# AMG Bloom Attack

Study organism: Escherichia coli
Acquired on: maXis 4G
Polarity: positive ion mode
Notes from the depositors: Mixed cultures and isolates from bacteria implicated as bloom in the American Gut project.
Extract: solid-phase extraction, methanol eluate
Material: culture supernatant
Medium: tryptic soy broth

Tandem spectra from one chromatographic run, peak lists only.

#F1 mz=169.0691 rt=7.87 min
(85.0133,10)
(86.0802,7)
(97.0460,11)
(115.0324,8)
(123.0578,12)
(141.0736,6)
(169.0701,100)

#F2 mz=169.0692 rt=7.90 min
(80.0353,9)
(98.0435,15)
(137.0826,9)
(140.1010,10)
(159.9897,8)
(169.0677,100)

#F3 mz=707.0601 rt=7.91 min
(225.0191,4)
(266.9536,3)
(284.9662,4)
(299.0169,4)
(300.0138,5)
(301.0127,5)
(355.0192,3)
(357.0126,5)
(371.0419,3)
(372.0420,5)
(373.0407,7)
(374.0459,3)
(446.0531,3)
(707.0586,100)

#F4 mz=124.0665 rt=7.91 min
(84.0337,8)
(96.0541,8)
(106.0538,10)
(112.0300,6)
(115.9450,7)
(124.0653,100)

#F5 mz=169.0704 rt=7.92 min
(85.0571,13)
(98.0436,10)
(122.0617,10)
(125.0574,6)
(141.0702,14)
(151.0612,14)
(169.0678,100)

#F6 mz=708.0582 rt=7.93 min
(109.0244,8)
(153.0800,8)
(162.8868,11)
(225.0122,12)
(230.0750,7)
(281.0211,7)
(359.3621,9)
(372.0546,8)
(377.1210,7)
(425.1434,8)
(496.2489,9)
(539.1799,9)
(706.1367,8)
(708.0577,100)

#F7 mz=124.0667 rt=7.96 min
(83.0466,3)
(101.9341,5)
(124.0677,100)

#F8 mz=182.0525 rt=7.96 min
(97.0918,8)
(122.0342,9)
(124.0832,11)
(133.9410,7)
(140.0486,12)
(143.9086,8)
(150.0185,11)
(153.1152,16)
(156.0440,11)
(164.0254,8)
(164.0474,28)
(165.0077,12)
(166.0515,8)
(182.0527,100)

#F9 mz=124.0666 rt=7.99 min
(91.0399,3)
(107.0440,3)
(116.9552,4)
(124.0670,100)

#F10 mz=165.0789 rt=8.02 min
(103.0364,18)
(107.0443,10)
(116.9263,6)
(120.0614,53)
(122.0634,8)
(123.0742,10)
(124.0688,23)
(125.0498,6)
(125.0724,8)
(134.0615,8)
(138.0312,13)
(147.0561,12)
(165.0780,100)

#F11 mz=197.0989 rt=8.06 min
(98.0426,5)
(102.0317,4)
(110.0607,4)
(120.0685,6)
(123.0627,4)
(130.0684,7)
(154.0518,8)
(155.0606,4)
(164.0877,5)
(169.1083,11)
(170.1150,6)
(178.1093,5)
(180.0754,9)
(197.0981,100)

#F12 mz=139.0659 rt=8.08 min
(98.0413,5)
(111.0432,6)
(120.0274,6)
(121.0580,45)
(122.0225,8)
(123.0531,6)
(128.9650,5)
(139.0647,100)

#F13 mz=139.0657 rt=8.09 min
(80.0382,4)
(109.0586,19)
(116.9616,5)
(120.8709,5)
(121.0552,12)
(121.0716,7)
(139.0663,100)

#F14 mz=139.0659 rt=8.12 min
(96.0540,6)
(108.0515,5)
(109.0602,17)
(116.9553,4)
(121.0579,46)
(122.0583,5)
(123.0588,5)
(139.0656,100)

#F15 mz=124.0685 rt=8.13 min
(107.0455,2)
(124.0691,100)

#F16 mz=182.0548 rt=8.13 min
(84.0683,7)
(85.0615,13)
(99.0434,9)
(110.0553,11)
(120.0615,6)
(124.0267,6)
(138.0396,7)
(139.0616,7)
(140.0503,16)
(153.1142,20)
(154.0700,8)
(162.9499,10)
(164.0460,21)
(182.0542,100)

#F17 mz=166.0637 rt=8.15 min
(80.0354,8)
(84.9454,9)
(107.0449,12)
(120.0629,100)
(122.0383,16)
(122.0719,10)
(123.0781,18)
(124.0418,26)
(124.0702,43)
(137.0894,9)
(138.0704,9)
(147.0793,10)
(149.0402,19)
(150.0323,8)

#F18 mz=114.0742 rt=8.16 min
(79.0322,5)
(85.9806,5)
(86.0468,11)
(98.9914,7)
(102.0546,6)
(107.9918,6)
(114.0735,100)

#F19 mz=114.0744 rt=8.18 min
(89.9867,5)
(99.9900,10)
(114.0748,100)

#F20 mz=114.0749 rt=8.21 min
(89.9863,15)
(92.9333,16)
(96.0647,10)
(98.9945,21)
(99.9901,11)
(100.0255,6)
(114.0749,100)

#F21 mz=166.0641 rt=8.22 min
(103.0362,9)
(120.0643,100)
(123.0747,66)
(124.0657,25)
(131.0368,12)
(139.0668,8)
(147.0706,10)
(147.9727,9)
(148.0615,14)
(149.0537,10)
(149.0676,8)
(152.0713,8)
(156.0584,11)
(166.0637,62)

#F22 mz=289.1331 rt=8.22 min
(84.0687,100)
(86.0834,28)
(101.0884,17)
(110.0542,59)
(111.1001,15)
(116.0571,38)
(124.0699,15)
(129.0843,43)
(136.0557,41)
(178.1138,18)
(182.0564,14)
(223.1287,27)
(247.0697,15)
(279.0866,21)

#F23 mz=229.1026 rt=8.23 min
(79.0446,18)
(84.0686,46)
(86.0820,21)
(94.9310,12)
(105.0292,14)
(105.0551,100)
(116.0514,18)
(125.0507,18)
(129.0836,44)
(141.0974,15)
(181.0700,78)
(193.1330,14)
(211.1135,12)
(229.1021,98)

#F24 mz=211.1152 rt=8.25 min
(86.0832,15)
(87.0927,1)
(98.0451,6)
(99.0518,1)
(114.0724,3)
(138.1052,3)
(140.1289,1)
(154.0536,4)
(155.0506,1)
(155.1344,1)
(168.0446,1)
(183.1226,2)
(195.0844,1)
(211.1151,100)

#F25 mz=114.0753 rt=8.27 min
(90.9882,13)
(92.9268,5)
(98.9947,9)
(114.0757,100)

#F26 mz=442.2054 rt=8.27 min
(86.0833,8)
(115.0725,5)
(120.0500,5)
(147.0564,6)
(185.1397,6)
(213.1316,24)
(230.0836,100)
(231.0834,12)
(240.0204,5)
(244.0940,53)
(245.0971,6)
(263.0992,5)
(329.1338,5)
(338.1191,4)

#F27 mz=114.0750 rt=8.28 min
(74.9275,10)
(87.0102,6)
(89.9906,6)
(92.9353,6)
(99.9927,21)
(114.0753,100)

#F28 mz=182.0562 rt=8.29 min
(85.0623,4)
(86.0842,10)
(98.0163,4)
(121.0615,3)
(123.0758,4)
(146.0396,5)
(147.0716,3)
(153.1150,10)
(154.1171,4)
(156.0407,5)
(164.0134,4)
(164.0525,11)
(166.0912,3)
(182.0574,100)

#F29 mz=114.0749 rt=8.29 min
(74.9292,5)
(98.9971,16)
(99.9910,11)
(110.9439,7)
(114.0757,100)

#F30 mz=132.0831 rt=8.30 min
(86.0846,100)
(96.9961,26)
(106.9887,17)
(108.9997,5)
(114.0378,9)
(115.9547,18)
(117.9413,7)
(121.9467,11)

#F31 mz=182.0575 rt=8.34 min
(86.0835,3)
(110.0570,5)
(111.0677,3)
(127.0950,4)
(138.0394,3)
(138.0613,4)
(140.0522,11)
(153.1199,11)
(154.1221,3)
(155.0993,7)
(159.0117,3)
(164.0502,21)
(166.0512,6)
(182.0560,100)

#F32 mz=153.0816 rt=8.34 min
(83.0335,13)
(83.0468,14)
(88.9877,10)
(96.0667,8)
(106.0006,13)
(110.0461,20)
(123.0698,33)
(125.0543,12)
(125.0884,11)
(126.9474,8)
(134.0411,14)
(135.0728,58)
(136.0789,14)
(153.0817,100)

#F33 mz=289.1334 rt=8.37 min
(84.0690,78)
(86.0857,26)
(101.0947,24)
(110.0586,19)
(129.0842,66)
(136.0565,100)
(137.0576,16)
(155.0963,30)
(181.1086,26)
(182.0587,24)
(183.0905,21)
(183.1227,42)
(223.1271,27)
(279.1006,56)

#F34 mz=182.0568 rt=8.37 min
(86.0862,9)
(108.0654,6)
(110.0559,8)
(125.1132,5)
(138.0516,5)
(139.0412,5)
(139.0627,6)
(140.0498,16)
(153.1194,15)
(163.0704,5)
(164.0490,31)
(168.0435,6)
(178.1070,6)
(182.0582,100)

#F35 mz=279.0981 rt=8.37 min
(84.0692,5)
(86.0837,11)
(91.0421,4)
(116.0548,55)
(117.0584,5)
(119.0352,10)
(120.0630,4)
(136.0577,100)
(137.0612,4)
(156.0553,5)
(174.0416,4)
(256.0825,3)
(258.0702,3)
(279.0963,17)

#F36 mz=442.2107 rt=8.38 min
(86.0846,6)
(130.0332,2)
(147.0575,4)
(173.1056,4)
(185.1399,7)
(213.0589,5)
(213.1328,4)
(230.0842,100)
(231.0869,10)
(244.0980,44)
(245.0994,4)
(329.1416,2)
(442.2084,2)

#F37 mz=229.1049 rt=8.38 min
(84.0682,37)
(86.0842,42)
(101.0916,9)
(105.0554,100)
(106.0588,17)
(116.0541,33)
(129.0857,36)
(138.1080,6)
(157.1115,5)
(181.0723,8)
(183.1250,6)
(197.1385,6)
(211.1060,7)
(229.1047,76)

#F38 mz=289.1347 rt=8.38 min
(84.0686,100)
(86.0834,33)
(110.0565,30)
(129.0834,52)
(136.0572,87)
(136.0894,13)
(165.0351,20)
(181.1078,21)
(182.0559,33)
(182.1044,15)
(183.0879,11)
(183.1251,22)
(251.1208,12)
(279.0992,26)

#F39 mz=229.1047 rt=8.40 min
(84.0324,7)
(84.0689,52)
(85.0702,11)
(86.0840,33)
(103.0400,11)
(105.0561,100)
(106.0605,11)
(116.0552,71)
(129.0852,40)
(158.1036,9)
(181.0723,8)
(211.0803,14)
(214.1689,8)
(229.1046,96)

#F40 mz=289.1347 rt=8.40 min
(84.0687,100)
(101.0938,22)
(110.0555,12)
(116.0541,20)
(129.0845,49)
(136.0568,77)
(155.0984,14)
(165.0370,21)
(182.0586,13)
(182.1101,12)
(200.1189,18)
(279.0957,17)
(281.1610,16)
(282.1428,27)

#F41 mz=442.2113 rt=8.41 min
(86.0838,7)
(133.0430,3)
(147.0573,3)
(173.1076,3)
(185.1420,6)
(213.0593,3)
(213.1327,5)
(230.0843,100)
(231.0873,11)
(244.0985,47)
(245.1002,4)

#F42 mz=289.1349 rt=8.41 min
(84.0690,100)
(86.0841,28)
(101.0952,18)
(110.0561,29)
(116.0561,22)
(129.0854,39)
(136.0574,75)
(165.0345,17)
(181.1103,23)
(182.0599,24)
(183.1274,14)
(279.0965,27)
(281.1694,16)
(282.1472,22)

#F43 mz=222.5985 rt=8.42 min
(84.0329,42)
(84.0674,23)
(86.0839,99)
(87.0467,42)
(107.0349,100)
(115.0708,28)
(130.0329,98)
(134.0694,26)
(166.1046,35)
(173.1111,29)
(189.9784,16)
(213.1342,16)
(215.0821,17)
(221.0517,26)

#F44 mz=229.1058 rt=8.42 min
(84.0687,29)
(86.0850,27)
(105.0554,67)
(106.0596,8)
(116.0549,49)
(129.0857,37)
(156.0553,3)
(157.1139,7)
(158.1031,3)
(181.0749,10)
(183.1292,7)
(185.1067,5)
(197.1406,6)
(229.1049,100)

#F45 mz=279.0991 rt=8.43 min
(84.0662,5)
(86.0844,16)
(91.0410,7)
(116.0553,69)
(117.0568,7)
(119.0318,11)
(136.0568,100)
(137.0590,10)
(147.0265,6)
(159.0908,5)
(169.1143,7)
(185.0767,5)
(235.1058,5)
(279.0992,27)

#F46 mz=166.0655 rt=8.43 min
(93.0552,3)
(107.0524,8)
(120.0640,100)
(121.0568,6)
(122.0698,6)
(123.0300,3)
(123.0740,5)
(124.0691,28)
(131.0332,12)
(138.0887,4)
(139.0986,4)
(148.0806,4)
(149.0887,12)
(166.0655,34)

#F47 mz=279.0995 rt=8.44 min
(80.9341,4)
(84.0692,9)
(86.0845,9)
(91.0421,15)
(109.0904,6)
(114.0400,6)
(116.0548,60)
(119.0322,6)
(136.0580,100)
(137.0627,9)
(166.0369,4)
(175.0644,5)
(229.0222,5)
(279.0970,31)

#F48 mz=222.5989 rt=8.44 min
(84.0312,58)
(84.0704,28)
(86.0839,65)
(88.0251,28)
(98.9955,28)
(107.0398,43)
(115.0688,19)
(129.0886,20)
(130.0330,100)
(136.0605,27)
(173.1042,39)
(175.0612,23)
(185.1434,33)
(201.0993,36)

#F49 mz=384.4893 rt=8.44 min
(84.0329,29)
(86.0858,39)
(101.0578,17)
(110.0566,100)
(155.0708,42)
(183.1267,26)
(213.1005,17)
(215.1172,30)
(217.0945,42)
(249.0618,17)
(266.0920,52)
(296.1252,27)
(315.1151,40)
(363.1315,68)

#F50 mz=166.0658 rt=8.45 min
(108.0280,4)
(120.0444,5)
(120.0649,100)
(122.0724,4)
(123.0750,4)
(124.0689,4)
(125.0517,4)
(125.0695,4)
(132.0508,4)
(137.0893,8)
(139.1106,7)
(147.0656,4)
(149.0891,8)
(166.0654,33)

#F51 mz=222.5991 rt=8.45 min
(84.0325,71)
(86.0849,29)
(88.0273,29)
(107.0324,27)
(115.0706,84)
(120.0640,28)
(130.0316,100)
(162.0778,20)
(166.0651,30)
(173.1082,85)
(175.0707,18)
(185.1460,20)
(201.1059,18)
(221.0658,39)

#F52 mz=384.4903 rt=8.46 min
(84.0329,29)
(86.0857,27)
(101.0563,27)
(110.0570,100)
(155.0713,54)
(166.0376,20)
(183.1267,21)
(217.0923,56)
(235.0918,18)
(259.0985,25)
(266.0933,55)
(296.1237,31)
(315.1121,58)
(363.1302,89)

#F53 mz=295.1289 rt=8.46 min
(83.0528,5)
(86.0845,100)
(87.0903,4)
(110.0483,5)
(120.0737,7)
(122.0508,6)
(129.0836,7)
(134.0473,7)
(136.0561,12)
(143.0969,5)
(158.0581,4)
(182.0603,16)
(249.1089,5)
(295.1281,10)

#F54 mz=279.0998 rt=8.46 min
(84.0683,7)
(86.0842,10)
(91.0435,5)
(107.0372,4)
(116.0557,46)
(119.0330,6)
(129.0932,5)
(136.0584,100)
(137.0620,16)
(141.0791,4)
(147.0243,4)
(174.0451,5)
(234.0791,5)
(279.0997,30)

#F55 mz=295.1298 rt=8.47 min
(84.0682,5)
(86.0848,100)
(87.0872,9)
(95.0478,2)
(110.0528,2)
(120.0656,7)
(129.0844,4)
(136.0593,8)
(182.0575,12)
(205.0698,2)
(245.1085,4)
(269.1221,3)
(276.0732,2)
(295.1313,10)

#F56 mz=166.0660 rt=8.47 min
(109.0609,3)
(120.0660,100)
(121.0668,16)
(122.0672,10)
(123.0771,10)
(124.0711,9)
(125.0583,3)
(132.0399,3)
(137.0285,3)
(139.1024,6)
(147.0750,12)
(149.0378,5)
(163.0933,4)
(166.0677,22)

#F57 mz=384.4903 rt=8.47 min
(84.0328,24)
(86.0846,28)
(101.0573,33)
(110.0572,100)
(155.0712,45)
(215.1115,22)
(217.0962,17)
(249.0724,21)
(266.0968,26)
(270.7857,17)
(296.1223,20)
(301.1180,22)
(315.1159,31)
(363.1345,78)

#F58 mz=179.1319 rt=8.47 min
(103.0393,6)
(105.0548,22)
(109.0607,22)
(115.0358,6)
(120.0057,8)
(121.0593,7)
(130.0764,8)
(136.0714,8)
(136.0955,16)
(156.0475,12)
(162.0734,8)
(163.1032,11)
(164.0397,10)
(179.1326,100)

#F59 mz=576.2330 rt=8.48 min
(84.0710,26)
(110.0567,31)
(129.0855,58)
(155.0735,22)
(217.0947,30)
(266.0926,16)
(267.0919,17)
(279.0986,40)
(299.1705,76)
(314.1351,100)
(405.6736,18)
(419.6721,36)
(468.1850,24)
(576.2288,55)

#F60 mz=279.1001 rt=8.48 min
(84.0693,9)
(86.0849,21)
(102.0425,7)
(110.0578,14)
(116.0566,95)
(129.0863,6)
(136.0575,100)
(137.0625,11)
(147.0304,8)
(157.1122,6)
(244.1386,7)
(261.0552,8)
(262.0749,8)
(279.1026,48)

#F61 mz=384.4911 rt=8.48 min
(84.0295,24)
(86.0842,21)
(101.0595,73)
(110.0570,100)
(155.0742,31)
(181.0772,30)
(183.1264,25)
(217.0905,27)
(259.1047,29)
(266.0946,70)
(296.1248,29)
(314.1320,24)
(315.1137,75)
(363.1313,89)

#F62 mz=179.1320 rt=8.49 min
(84.0688,8)
(86.0918,10)
(103.0376,14)
(105.0522,17)
(109.0597,14)
(121.0626,11)
(135.9965,9)
(138.0478,9)
(139.1108,9)
(147.0648,9)
(153.1145,23)
(162.0733,10)
(163.1019,21)
(179.1325,100)

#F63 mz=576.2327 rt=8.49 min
(110.0549,55)
(129.0833,19)
(155.0758,30)
(166.0408,22)
(217.0941,54)
(235.0951,30)
(266.0936,36)
(279.1030,45)
(299.1708,59)
(314.1328,100)
(315.1361,30)
(419.6696,32)
(573.4363,23)
(576.2322,91)

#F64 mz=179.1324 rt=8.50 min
(86.0856,4)
(105.0569,6)
(109.0615,13)
(111.0404,4)
(118.0784,4)
(121.0596,6)
(122.0657,4)
(133.0600,4)
(135.0757,4)
(136.0840,5)
(153.1240,8)
(155.0692,7)
(163.1031,28)
(179.1321,100)

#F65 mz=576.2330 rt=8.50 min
(84.0701,15)
(110.0569,15)
(129.0862,12)
(183.1265,12)
(217.0936,16)
(266.0926,19)
(279.1008,24)
(299.1723,20)
(314.1344,100)
(315.1359,17)
(419.6716,14)
(420.1650,14)
(468.1884,12)
(576.2314,48)

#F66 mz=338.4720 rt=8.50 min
(84.0325,56)
(84.0706,62)
(85.0702,26)
(86.0853,49)
(97.0888,19)
(110.0571,90)
(115.0712,31)
(120.0657,26)
(129.0874,32)
(131.0164,21)
(169.0808,19)
(217.1080,23)
(231.0617,19)
(244.1378,100)

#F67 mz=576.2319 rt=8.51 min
(84.0676,30)
(101.0559,23)
(110.0576,36)
(129.0869,50)
(183.1278,26)
(217.0954,41)
(266.0922,29)
(279.1009,31)
(299.1742,42)
(314.1347,100)
(315.1353,35)
(419.6667,29)
(420.1764,25)
(576.2338,47)

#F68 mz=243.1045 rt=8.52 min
(84.0694,38)
(86.0862,30)
(98.0495,14)
(113.0941,19)
(116.0603,13)
(125.0554,31)
(128.0916,15)
(130.0695,18)
(147.0926,17)
(154.0574,22)
(161.0885,17)
(181.0756,100)
(225.1309,27)
(239.1156,13)

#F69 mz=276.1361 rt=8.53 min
(84.0303,13)
(86.0839,15)
(91.0422,54)
(110.0581,24)
(116.0570,40)
(119.0336,27)
(120.0645,27)
(129.0860,14)
(136.0603,68)
(175.0674,20)
(259.1115,96)
(266.0946,17)
(274.2426,30)
(276.1369,100)

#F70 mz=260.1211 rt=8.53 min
(84.0337,22)
(84.0699,100)
(85.0735,37)
(86.0847,55)
(98.0455,22)
(103.0453,25)
(110.0565,46)
(129.0862,48)
(136.0610,29)
(147.0969,32)
(155.0598,25)
(157.1096,21)
(189.0445,25)
(227.0972,21)

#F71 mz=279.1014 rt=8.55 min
(84.0331,9)
(86.0857,24)
(91.0415,7)
(110.0583,16)
(116.0563,67)
(119.0320,12)
(120.0616,10)
(136.0582,100)
(147.0865,7)
(156.0591,7)
(169.0804,7)
(174.0469,14)
(222.0990,6)
(279.1005,38)

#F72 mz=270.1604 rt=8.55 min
(86.0864,24)
(88.0309,8)
(98.0450,13)
(99.0503,9)
(110.0536,8)
(136.0981,10)
(138.1097,12)
(141.0850,10)
(183.1255,39)
(211.1219,31)
(226.2280,8)
(250.0766,10)
(253.1295,8)
(270.1605,100)

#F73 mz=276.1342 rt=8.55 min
(84.0719,23)
(86.0861,43)
(91.0418,32)
(110.0567,56)
(116.0566,65)
(129.0872,40)
(136.0600,65)
(187.0878,19)
(217.0860,19)
(231.1222,20)
(259.1161,84)
(260.1178,21)
(266.0982,25)
(274.2401,100)

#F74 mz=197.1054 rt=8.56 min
(84.0717,5)
(95.0510,3)
(98.0479,5)
(103.0406,2)
(105.0584,8)
(120.0644,14)
(121.0702,4)
(130.0735,3)
(137.0385,2)
(141.1234,2)
(147.0954,3)
(154.0564,4)
(170.0738,2)
(197.1041,100)

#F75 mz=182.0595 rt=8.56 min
(82.0430,6)
(84.0316,4)
(110.0583,13)
(117.0415,4)
(135.0767,5)
(138.0468,5)
(140.0499,5)
(146.0410,4)
(153.1187,6)
(155.0971,8)
(164.0460,19)
(165.0358,8)
(165.0822,6)
(182.0600,100)

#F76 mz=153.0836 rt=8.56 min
(84.0695,3)
(85.0191,6)
(107.0503,4)
(110.0234,3)
(110.0555,3)
(111.0754,6)
(112.0454,4)
(122.0751,4)
(123.0725,9)
(124.0641,4)
(124.0727,5)
(135.0751,39)
(138.0627,6)
(153.0852,100)

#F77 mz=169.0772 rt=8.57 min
(98.0491,10)
(104.0456,5)
(111.0639,4)
(121.0602,5)
(122.0444,3)
(122.0829,3)
(127.0557,3)
(132.0504,3)
(140.0770,6)
(141.0814,7)
(150.0407,4)
(152.0677,4)
(154.0604,4)
(169.0779,100)

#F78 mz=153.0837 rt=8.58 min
(107.0456,10)
(110.0273,9)
(112.0755,9)
(113.9521,4)
(117.9462,5)
(122.0675,10)
(123.0756,40)
(124.0566,5)
(124.0801,8)
(125.0520,5)
(125.0935,4)
(135.0750,25)
(153.0840,100)

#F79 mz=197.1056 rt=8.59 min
(84.0715,5)
(85.0738,2)
(98.0466,19)
(103.0421,5)
(105.0565,21)
(110.0572,2)
(120.0661,33)
(136.0609,4)
(141.1207,6)
(147.0947,4)
(154.0528,4)
(163.0672,3)
(169.1128,13)
(197.1064,100)

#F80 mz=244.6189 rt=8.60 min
(84.0724,11)
(86.0859,26)
(101.0939,10)
(116.0531,11)
(120.0649,18)
(124.0724,18)
(128.0926,20)
(129.0859,22)
(144.0590,10)
(181.0772,100)
(182.0737,14)
(204.1115,9)
(215.1125,17)
(243.1130,24)

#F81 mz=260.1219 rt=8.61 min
(82.0540,37)
(84.0669,59)
(86.0830,57)
(105.0555,33)
(107.0353,89)
(110.0594,60)
(121.0629,31)
(129.0868,100)
(136.0622,43)
(154.0678,29)
(175.0674,29)
(195.1261,43)
(196.1300,29)
(223.1243,36)

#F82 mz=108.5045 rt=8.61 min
(81.0362,100)
(96.9957,83)
(105.9995,97)

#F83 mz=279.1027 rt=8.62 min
(80.9393,7)
(86.0857,15)
(91.0436,8)
(110.0566,10)
(116.0572,93)
(119.0361,9)
(129.0877,10)
(136.0606,100)
(158.0590,7)
(178.0671,7)
(234.0825,6)
(261.1124,12)
(262.0824,11)
(279.1019,23)

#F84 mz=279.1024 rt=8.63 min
(86.0850,19)
(91.0425,7)
(110.0576,6)
(116.0571,60)
(117.0547,4)
(119.0322,9)
(120.0677,5)
(130.0353,9)
(136.0603,100)
(147.0252,4)
(201.0236,7)
(260.1169,4)
(277.1496,8)
(279.1011,21)

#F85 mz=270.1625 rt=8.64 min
(86.0869,26)
(98.0489,20)
(113.0947,7)
(136.0603,7)
(138.1142,7)
(183.1261,17)
(203.0757,9)
(210.1326,7)
(211.1229,38)
(221.0836,8)
(230.1135,7)
(244.1377,9)
(253.0710,7)
(270.1620,100)

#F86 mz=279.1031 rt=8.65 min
(86.0843,9)
(87.0882,5)
(91.0429,10)
(116.0575,57)
(117.0647,6)
(118.0530,9)
(119.0356,12)
(120.0648,10)
(122.0576,6)
(136.0603,100)
(156.0616,8)
(191.0509,6)
(233.1074,6)
(279.0999,26)

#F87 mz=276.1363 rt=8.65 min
(84.0702,31)
(86.0845,32)
(91.0412,60)
(110.0578,67)
(116.0550,73)
(120.0663,79)
(129.0893,35)
(136.0595,68)
(174.0519,18)
(231.1230,24)
(259.1191,100)
(260.1732,19)
(261.0610,20)
(274.2458,62)

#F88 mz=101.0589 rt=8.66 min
(88.0139,10)
(97.9964,9)
(98.9933,9)
(101.0586,100)

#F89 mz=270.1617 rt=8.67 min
(98.0483,10)
(110.0472,7)
(115.0715,6)
(120.0677,8)
(138.1139,8)
(141.0768,8)
(156.0574,8)
(158.1004,5)
(166.1012,9)
(183.1259,18)
(211.1210,34)
(253.1036,7)
(253.1392,6)
(270.1635,100)

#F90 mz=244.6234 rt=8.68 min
(84.0682,26)
(86.0857,38)
(87.0910,19)
(116.0555,25)
(120.0666,56)
(124.0736,32)
(125.0571,36)
(128.0916,17)
(129.0872,19)
(147.0636,17)
(147.0967,28)
(156.0622,19)
(181.0766,100)
(215.1138,20)

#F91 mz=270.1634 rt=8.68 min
(86.0884,10)
(98.0485,15)
(110.0593,12)
(126.0781,8)
(128.0923,7)
(141.0871,9)
(156.0630,8)
(183.1281,32)
(208.0983,7)
(211.0984,7)
(211.1217,40)
(246.0874,5)
(253.1404,11)
(270.1626,100)
